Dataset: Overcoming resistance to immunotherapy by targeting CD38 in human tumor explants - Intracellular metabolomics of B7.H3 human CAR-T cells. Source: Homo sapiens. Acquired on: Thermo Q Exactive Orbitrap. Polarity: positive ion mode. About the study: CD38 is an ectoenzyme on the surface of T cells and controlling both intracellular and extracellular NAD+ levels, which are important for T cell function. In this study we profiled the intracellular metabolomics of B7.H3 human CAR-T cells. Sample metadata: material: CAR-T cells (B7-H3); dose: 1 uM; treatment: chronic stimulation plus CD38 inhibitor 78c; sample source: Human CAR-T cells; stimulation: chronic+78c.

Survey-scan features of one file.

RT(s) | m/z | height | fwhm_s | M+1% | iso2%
396 | 276.072 | 3.2e6 | 8 | 9 | 15
396 | 90.055 | 2.5e6 | 24 | - | -
397 | 141.066 | 5.2e6 | 16 | 7 | -
397 | 159.077 | 3.9e6 | 16 | 7 | -
397 | 232.082 | 2.6e6 | 31 | 11 | -
399 | 112.087 | 4.1e6 | 5 | - | -
399 | 73.076 | 3.6e6 | 5 | - | -
399 | 139.119 | 3.5e6 | 5 | - | -
399 | 204.124 | 3.5e6 | 5 | - | -
399 | 184.108 | 3.3e6 | 35 | - | -
399 | 190.108 | 3.3e6 | 47 | - | -
399 | 137.083 | 2.6e6 | 6 | - | -
400 | 166.108 | 5.5e6 | 13 | - | -
401 | 256.093 | 1.8e7 | 14 | 11 | -
404 | 286.105 | 2.3e6 | 21 | 11 | -
405 | 139.051 | 3.3e7 | 11 | 6 | -
407 | 227.087 | 3.7e6 | 14 | 5 | -
407 | 152.057 | 2.8e6 | 14 | 7 | -
407 | 347.109 | 2.2e6 | 16 | 15 | -
412 | 104.071 | 6.5e6 | 45 | 5 | -
414 | 202.119 | 3.5e6 | 27 | 9 | -
419 | 230.114 | 3.1e6 | 26 | 10 | -
421 | 157.061 | 3.3e7 | 12 | 6 | 1
422 | 170.093 | 1.4e7 | 16 | 8 | -
424 | 120.066 | 4.0e7 | 7 | - | -
424 | 118.087 | 3.6e7 | 9 | 6 | -
426 | 124.100 | 4.0e7 | 13 | - | -
426 | 77.091 | 9.1e6 | 13 | - | -
426 | 72.081 | 4.4e6 | 13 | 5 | -
427 | 83.061 | 4.3e6 | 14 | - | -
428 | 303.083 | 1.2e7 | 14 | 13 | 2
428 | 217.082 | 2.2e6 | 14 | 12 | -
431 | 120.066 | 6.5e7 | 12 | 5 | -
431 | 146.082 | 7.6e6 | 10 | 6 | -
431 | 278.124 | 7.1e6 | 13 | 12 | 3
431 | 102.055 | 4.5e6 | 17 | 5 | -
431 | 260.113 | 2.2e6 | 12 | 10 | -
438 | 118.087 | 8.7e6 | 79 | - | -
438 | 121.081 | 6.5e6 | 6 | - | -
439 | 70.065 | 4.5e6 | 6 | 7 | -
